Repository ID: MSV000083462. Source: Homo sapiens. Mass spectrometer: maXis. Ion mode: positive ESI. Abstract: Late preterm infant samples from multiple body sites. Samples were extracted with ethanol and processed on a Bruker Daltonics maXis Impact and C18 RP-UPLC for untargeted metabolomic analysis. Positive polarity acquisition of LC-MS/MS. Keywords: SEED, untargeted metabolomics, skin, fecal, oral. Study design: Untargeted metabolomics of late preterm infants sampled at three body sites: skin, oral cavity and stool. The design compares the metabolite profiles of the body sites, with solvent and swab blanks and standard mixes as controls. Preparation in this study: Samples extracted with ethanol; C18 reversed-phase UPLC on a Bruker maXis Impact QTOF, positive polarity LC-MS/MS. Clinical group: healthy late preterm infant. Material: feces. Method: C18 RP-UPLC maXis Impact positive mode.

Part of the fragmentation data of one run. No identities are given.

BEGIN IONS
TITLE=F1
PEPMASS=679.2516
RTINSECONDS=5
365.136 999
337.103 542
366.139 256
338.109 86
391.087 38
339.110 22
485.072 19
367.139 16
243.102 14
399.076 10
END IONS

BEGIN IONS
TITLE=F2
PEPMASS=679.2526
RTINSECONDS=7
365.136 999
337.104 529
366.138 217
338.107 119
367.143 36
391.086 33
485.074 24
373.077 13
339.108 12
END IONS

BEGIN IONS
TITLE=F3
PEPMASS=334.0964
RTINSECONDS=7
149.060 999
105.034 295
150.063 110
215.021 37
197.012 25
106.037 17
179.002 13
95.049 12
267.055 11
END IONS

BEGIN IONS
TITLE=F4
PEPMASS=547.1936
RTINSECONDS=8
337.104 999
338.109 213
233.077 162
339.109 29
234.082 18
END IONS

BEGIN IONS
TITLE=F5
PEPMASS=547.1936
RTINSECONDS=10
337.104 999
338.108 182
233.078 153
234.081 21
339.109 16
END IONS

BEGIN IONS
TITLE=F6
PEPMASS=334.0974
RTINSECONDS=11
149.060 999
105.034 317
150.064 111
215.022 42
197.011 20
106.037 18
151.068 12
77.041 11
END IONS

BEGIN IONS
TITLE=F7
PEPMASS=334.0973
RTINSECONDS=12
149.060 999
105.034 319
150.064 101
215.024 67
197.013 43
106.038 36
179.000 30
285.066 16
267.053 13
77.041 12
95.050 12
151.064 10
END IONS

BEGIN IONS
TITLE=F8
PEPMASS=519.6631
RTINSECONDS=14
279.038 999
138.055 858
168.065 326
204.086 310
321.049 293
261.027 265
186.076 227
280.041 154
447.138 141
126.056 134
366.139 128
337.103 127
144.065 127
272.065 109
158.997 93
170.996 92
177.006 91
219.016 85
237.028 78
200.044 72
189.006 68
191.038 64
381.070 62
201.008 56
297.047 53
276.079 52
242.036 51
284.075 50
END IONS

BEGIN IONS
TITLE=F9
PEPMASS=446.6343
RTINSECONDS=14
279.039 999
138.055 647
191.039 330
158.997 324
189.007 321
264.070 313
200.044 310
219.018 290
261.028 272
177.007 270
168.065 248
204.087 235
321.049 205
126.054 187
237.029 178
186.075 169
281.072 166
273.074 166
170.996 148
249.028 115
283.031 105
354.099 104
272.065 103
297.049 99
139.060 95
207.015 82
265.024 82
144.066 81
END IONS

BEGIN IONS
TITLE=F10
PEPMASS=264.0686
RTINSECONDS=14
98.976 999
116.986 505
104.107 453
128.986 451
110.975 429
146.997 332
158.996 267
219.018 253
170.996 250
134.997 243
189.005 210
144.981 190
97.029 183
161.012 179
177.008 175
143.002 170
162.990 147
165.006 135
128.023 129
132.076 129
201.008 120
140.985 110
237.026 107
207.017 98
182.035 96
85.030 89
84.962 81
173.030 79
END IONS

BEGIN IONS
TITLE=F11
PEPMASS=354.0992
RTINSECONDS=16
191.039 999
200.044 545
279.038 361
264.069 293
219.017 277
237.028 233
182.034 209
189.007 205
161.029 193
158.996 188
201.007 184
177.007 181
261.029 178
170.995 152
170.034 142
146.024 139
97.029 137
155.028 135
140.023 124
152.025 118
273.073 116
98.976 97
127.039 95
207.017 90
183.043 88
119.019 86
272.066 85
128.023 85
END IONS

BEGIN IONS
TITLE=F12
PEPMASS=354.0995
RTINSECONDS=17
191.039 999
200.044 639
279.039 352
219.017 340
182.033 252
201.006 249
264.067 248
189.006 246
158.997 231
177.006 218
237.028 202
97.029 187
170.035 163
161.028 148
98.976 145
261.028 143
273.075 129
152.024 123
155.029 121
140.023 107
170.996 99
153.030 95
146.024 95
183.042 93
207.018 86
263.062 82
272.069 76
116.986 75
END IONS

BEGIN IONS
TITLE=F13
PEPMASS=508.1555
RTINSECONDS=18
365.105 999
163.060 129
145.049 103
366.108 78
191.039 59
362.099 55
264.069 52
347.094 49
200.045 43
85.030 40
127.040 39
331.100 35
272.066 35
147.065 35
91.040 35
129.055 29
203.051 27
138.055 27
279.039 25
97.029 24
75.046 23
204.086 22
185.041 22
281.070 21
353.094 21
493.154 20
168.066 18
263.060 18
END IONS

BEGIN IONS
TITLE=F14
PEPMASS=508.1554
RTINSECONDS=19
365.105 999
163.061 193
145.050 153
366.109 90
147.066 63
91.040 61
362.097 60
264.068 57
347.096 55
191.039 51
127.039 51
138.056 46
85.030 45
331.100 44
272.066 41
200.045 41
129.054 39
279.038 35
75.045 35
204.086 35
273.075 25
281.073 25
435.127 22
97.030 20
353.093 20
305.080 19
321.049 19
111.044 19
END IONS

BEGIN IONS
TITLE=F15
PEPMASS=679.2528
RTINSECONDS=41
365.136 999
337.105 547
366.140 220
338.109 117
367.140 37
204.089 15
138.055 12
285.070 11
339.116 11
338.070 10
END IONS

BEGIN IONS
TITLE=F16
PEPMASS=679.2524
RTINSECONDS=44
365.136 999
337.104 489
366.140 176
338.107 73
367.140 27
339.113 16
243.102 11
366.084 11
END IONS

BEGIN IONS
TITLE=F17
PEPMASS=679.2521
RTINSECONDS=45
365.136 999
337.105 551
366.139 239
338.108 101
367.145 29
339.115 11
243.097 11
366.072 10
END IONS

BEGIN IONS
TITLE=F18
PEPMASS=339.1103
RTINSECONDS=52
337.104 999
105.034 501
163.076 438
188.072 109
146.061 94
215.022 94
339.112 49
219.019 43
149.059 42
END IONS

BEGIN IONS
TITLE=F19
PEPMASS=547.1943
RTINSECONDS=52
337.105 999
338.108 206
233.078 152
188.071 88
339.112 32
205.097 25
234.083 24
338.069 19
189.072 11
END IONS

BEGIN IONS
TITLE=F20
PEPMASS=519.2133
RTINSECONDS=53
188.070 999
205.096 295
337.104 160
189.074 135
146.059 82
159.092 48
149.061 36
138.057 32
144.081 29
206.101 28
338.109 24
334.095 19
126.055 18
233.080 18
132.082 18
190.079 18
204.086 15
365.148 14
168.070 14
245.030 14
END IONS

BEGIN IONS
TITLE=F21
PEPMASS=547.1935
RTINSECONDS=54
337.105 999
338.108 191
233.077 149
188.070 141
339.111 28
205.098 25
365.137 22
146.058 16
234.082 15
189.071 12
407.060 11
END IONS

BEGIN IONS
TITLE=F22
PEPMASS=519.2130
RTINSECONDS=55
188.071 999
205.097 258
146.060 149
189.073 117
337.103 65
159.090 47
144.079 39
206.099 29
287.061 27
132.080 24
217.073 21
168.069 18
365.141 18
170.061 17
235.084 17
147.066 17
149.062 16
357.130 15
204.087 12
334.100 12
285.065 11
297.042 11
338.103 11
END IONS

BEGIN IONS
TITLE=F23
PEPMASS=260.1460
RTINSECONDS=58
171.086 999
180.091 464
217.074 408
118.048 221
199.064 195
144.062 125
162.081 122
127.052 110
235.084 81
125.096 80
191.058 68
173.048 66
181.053 42
147.033 39
143.107 38
155.039 38
135.058 36
109.041 36
159.033 35
151.071 34
127.006 33
153.068 31
107.085 27
177.041 27
145.018 24
150.061 20
218.078 20
100.039 20
END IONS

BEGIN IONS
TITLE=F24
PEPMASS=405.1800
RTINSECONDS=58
217.075 999
245.070 708
263.080 432
235.085 399
199.064 377
227.059 86
218.079 84
246.074 69
181.053 64
341.164 54
200.068 41
188.071 39
236.089 38
264.085 30
219.084 26
149.062 25
141.023 21
159.033 20
359.169 19
143.108 17
191.059 16
257.097 15
240.086 14
105.032 13
249.058 13
145.019 12
173.049 12
342.164 11
END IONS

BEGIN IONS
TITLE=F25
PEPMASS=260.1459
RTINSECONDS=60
171.086 999
180.091 583
217.074 459
199.065 223
118.047 208
144.062 174
127.052 145
162.081 144
235.085 95
125.096 91
151.070 59
181.053 54
143.106 49
191.059 49
218.077 44
109.041 38
127.007 33
173.048 32
83.050 29
181.091 27
145.016 26
142.065 25
177.043 25
172.091 25
141.024 24
159.032 22
107.085 22
215.024 20
END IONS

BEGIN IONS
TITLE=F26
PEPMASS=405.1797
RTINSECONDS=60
217.075 999
245.070 761
263.081 409
199.064 348
235.085 332
227.058 74
246.073 60
218.078 57
341.164 51
181.055 51
200.068 33
236.086 32
264.081 26
188.070 26
219.079 24
173.049 21
191.057 18
323.150 17
125.098 17
141.023 16
173.011 15
105.032 14
247.075 13
359.172 13
143.107 13
146.061 13
177.041 12
159.029 10
END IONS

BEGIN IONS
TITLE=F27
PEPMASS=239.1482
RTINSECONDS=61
105.034 999
163.076 350
217.074 150
171.086 149
180.089 121
127.050 113
199.058 79
95.050 63
235.083 57
132.080 57
143.108 48
89.058 45
188.064 45
END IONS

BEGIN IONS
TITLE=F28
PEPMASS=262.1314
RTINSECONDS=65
262.135 999
171.086 840
217.074 742
121.067 459
105.037 394
180.093 368
199.062 337
235.082 226
107.085 213
191.059 205
163.028 185
173.053 185
END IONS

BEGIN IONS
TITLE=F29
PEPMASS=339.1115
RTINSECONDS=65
337.106 999
105.034 710
181.083 640
183.099 618
163.076 395
215.024 149
217.074 134
179.003 104
180.089 101
171.087 91
267.055 88
197.012 88
339.110 78
285.065 75
257.096 74
142.055 64
199.061 51
179.070 49
229.103 45
END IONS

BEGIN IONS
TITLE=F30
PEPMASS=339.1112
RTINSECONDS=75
337.106 999
105.035 360
163.076 283
183.102 99
181.084 81
130.124 55
215.022 50
285.069 41
END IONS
